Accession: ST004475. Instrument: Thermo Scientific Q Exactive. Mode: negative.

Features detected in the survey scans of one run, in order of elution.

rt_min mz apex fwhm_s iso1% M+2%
1.20 325.311 1.6e5 3 - -
1.20 365.342 1.5e5 4 - -
1.20 222.922 1.1e5 6 - -
1.20 127.051 1.1e5 3 - -
1.20 400.306 1.0e5 4 - -
1.21 343.170 3.4e5 8 - -
1.21 297.280 3.0e5 3 - -
1.21 375.025 2.5e5 6 - -
1.21 394.259 1.8e5 2 - -
1.21 249.150 1.5e5 6 - -
1.21 657.509 1.4e5 2 - -
1.21 762.507 1.1e5 2 - -
1.21 389.182 9.3e4 6 - -
1.22 141.071 3.4e5 6 - -
1.22 377.004 3.0e5 2 - -
1.22 360.200 2.8e5 2 - -
1.22 358.993 2.2e5 4 - -
1.22 343.285 2.1e5 2 - -
1.22 353.306 2.0e5 2 - -
1.22 239.179 1.5e5 7 - -
1.23 325.275 2.5e5 2 - -
1.23 447.134 2.4e5 2 - -
1.23 328.232 2.3e5 3 - -
1.23 341.306 2.1e5 4 - -
1.23 354.175 2.1e5 3 - -
1.23 369.301 1.4e5 4 - -
1.24 313.275 3.3e5 2 - -
1.24 330.174 3.2e5 3 - -
1.24 241.217 2.8e5 4 - -
1.24 578.346 2.7e5 2 - -
1.24 375.034 2.7e5 2 - -
1.24 311.259 2.6e5 3 - -
1.24 291.164 2.4e5 2 - -
1.24 480.309 2.3e5 3 - -
1.24 451.214 2.3e5 4 - -
1.24 136.863 2.2e5 4 - -
1.24 265.075 2.2e5 6 - -
1.24 315.145 2.1e5 10 - -
1.24 375.202 1.7e5 8 - -
1.24 355.285 1.7e5 2 - -
1.24 363.202 1.6e5 14 - -
1.24 580.362 1.6e5 3 - -
1.24 261.134 1.5e5 10 - -
1.24 341.270 1.5e5 3 - -
1.24 287.150 1.5e5 11 - -
1.24 389.218 1.4e5 6 - -
1.24 405.213 1.4e5 7 - -
1.24 359.207 1.3e5 6 - -
1.24 367.286 1.3e5 5 - -
1.24 345.192 1.2e5 4 - -
1.24 153.092 1.2e5 8 - -
1.24 419.229 1.2e5 9 - -
1.24 321.155 1.2e5 5 - -
1.24 345.155 1.2e5 10 - -
1.24 387.203 1.0e5 4 - -
1.24 277.144 9.6e4 3 - -
1.24 241.039 3.2e5 9 - -
1.24 313.238 3.0e5 3 - -
1.24 257.176 3.0e5 3 - -
1.24 257.139 2.9e5 8 - -
1.24 331.176 2.8e5 6 - -
1.24 315.181 2.4e5 6 - -
1.24 236.105 2.3e5 5 - -
1.24 235.170 2.2e5 4 - -
1.24 280.138 2.0e5 3 - -
1.24 391.197 2.0e5 11 - -
1.24 311.223 1.9e5 5 - -
1.24 253.144 1.9e5 11 - -
1.24 305.160 1.7e5 14 - -
1.24 241.181 1.4e5 7 - -
1.24 357.192 1.4e5 5 - -
1.24 207.139 1.3e5 4 - -
1.24 227.165 1.3e5 11 - -
1.24 144.067 1.3e5 14 - -
1.24 209.155 9.6e4 10 - -
1.25 269.139 3.5e5 11 - -
1.25 333.155 3.2e5 11 - -
1.25 239.129 3.0e5 5 - -
1.25 335.171 2.4e5 10 - -
1.25 195.139 2.0e5 6 - -
1.25 285.207 1.9e5 6 - -
1.25 241.108 1.8e5 9 - -
1.25 227.129 1.7e5 8 - -
1.25 285.134 1.7e5 10 - -
1.25 235.119 1.6e5 9 - -
1.25 257.103 1.6e5 8 - -
1.25 149.945 1.5e5 6 - -
1.25 243.160 1.5e5 6 - -
1.25 241.145 1.5e5 10 - -
1.25 215.129 1.4e5 10 - -
1.25 213.113 1.4e5 12 - -
1.25 373.187 1.2e5 5 - -
1.25 351.166 1.2e5 5 - -
1.25 155.108 1.2e5 8 - -
1.25 287.114 1.2e5 10 - -
1.25 407.228 1.1e5 8 - -
1.25 197.082 9.6e4 15 - -
1.25 108.046 9.3e4 10 - -
1.25 175.097 8.9e4 9 - -
1.25 343.212 8.8e4 3 - -
1.25 121.072 7.9e4 12 - -
1.26 236.971 2.2e5 13 - -
1.26 347.171 2.1e5 11 - -
1.26 246.981 1.9e5 10 - -
1.26 231.124 1.9e5 11 - -
1.26 117.929 1.8e5 19 - -
1.26 247.119 1.7e5 13 - -
1.26 271.119 1.7e5 10 - -
1.26 180.033 1.5e5 12 - -
1.26 114.936 1.5e5 3 - -
1.26 229.144 1.5e5 8 - -
1.26 307.140 1.4e5 5 - -
1.26 128.045 1.4e5 12 - -
1.26 180.923 1.3e5 4 - -
1.26 162.020 1.2e5 14 - -
1.26 345.015 1.1e5 7 - -
1.27 275.150 2.8e5 9 - -
1.27 127.897 2.6e5 11 - -
1.27 275.114 2.6e5 9 - -
1.27 179.919 2.4e5 5 - -
1.27 406.167 2.4e5 6 - -
1.27 349.187 2.3e5 10 - -
1.27 99.009 2.3e5 14 - -
1.27 159.869 2.2e5 9 - -
1.27 229.108 2.1e5 10 - -
1.27 220.996 1.9e5 11 - -
1.27 213.077 1.6e5 13 - -
1.27 110.025 1.2e5 14 - -
1.27 433.228 1.1e5 6 - -
1.27 130.060 1.1e5 13 - -
1.27 163.040 9.5e4 20 - -
1.27 139.076 9.4e4 8 - -
1.27 139.020 8.5e4 9 - -
1.28 201.113 3.2e5 10 - -
1.28 219.087 2.7e5 12 - -
1.28 159.939 2.2e5 10 - -
1.28 456.182 1.8e5 6 - -
1.28 122.025 1.5e5 17 - -
1.28 171.958 1.1e5 5 - -
1.28 77.015 1.0e5 16 - -
1.28 205.108 9.6e4 8 - -
1.28 187.134 8.7e4 13 - -
1.29 203.092 3.5e5 10 - -
1.29 157.871 3.1e5 10 - -
1.29 147.946 2.9e5 7 - -
1.29 145.087 2.3e5 13 - -
1.29 133.051 1.9e5 9 - -
1.29 90.028 1.3e5 13 - -
1.29 181.917 1.0e5 5 - -
1.29 250.019 1.0e5 24 - -
1.29 161.936 7.6e4 5 - -
1.30 191.092 2.3e5 9 - -
1.30 283.029 2.3e5 10 - -
1.30 381.009 1.6e5 7 - -
1.30 263.012 1.4e5 7 - -
1.30 387.026 1.3e5 7 - -
1.30 72.993 1.3e5 13 - -
1.30 239.033 1.2e5 8 - -
1.30 136.991 1.1e5 11 - -
1.30 201.822 9.3e4 3 - -
1.30 247.082 7.7e4 3 - -
1.30 160.070 7.4e4 5 - -
1.31 173.082 3.2e5 11 - -
1.31 157.050 3.1e5 10 - -
1.31 179.038 3.0e5 6 - -
1.31 187.061 2.6e5 11 - -
1.31 114.936 2.6e5 4 - -
1.31 143.991 2.6e5 8 - -
1.31 127.997 1.8e5 13 - -
1.31 158.082 1.7e5 11 - -
1.31 235.974 1.4e5 9 - -
1.31 143.035 1.4e5 10 - -
1.31 130.051 1.3e5 19 - -
1.31 146.046 9.6e4 8 - -
1.31 219.124 9.1e4 8 - -
1.31 273.098 9.0e4 8 - -
1.31 135.012 7.4e4 4 - -
1.31 153.031 7.1e4 16 - -
1.32 189.077 1.9e5 10 - -
1.32 104.021 1.8e5 13 - -
1.32 169.051 1.2e5 14 - -
1.32 135.971 1.2e5 12 - -
1.32 412.192 1.2e5 6 - -
1.32 116.935 1.1e5 10 - -
1.32 203.056 8.6e4 7 - -
1.32 128.933 7.4e4 6 - -
1.32 172.061 6.9e4 3 - -
1.32 174.987 6.0e4 9 - -
1.33 92.034 1.5e5 15 - -
1.33 153.981 1.4e5 5 - -
1.33 94.972 1.3e5 13 - -
1.33 454.188 1.2e5 7 - -
1.33 126.936 1.2e5 8 - -
1.33 161.045 1.1e5 21 - -
1.33 224.023 1.1e5 9 - -
1.33 112.015 1.0e5 17 - -
1.33 869.610 1.0e5 12 - -
1.33 90.019 9.2e4 11 - -
1.33 215.010 8.7e4 17 - -
1.33 118.030 8.4e4 11 - -
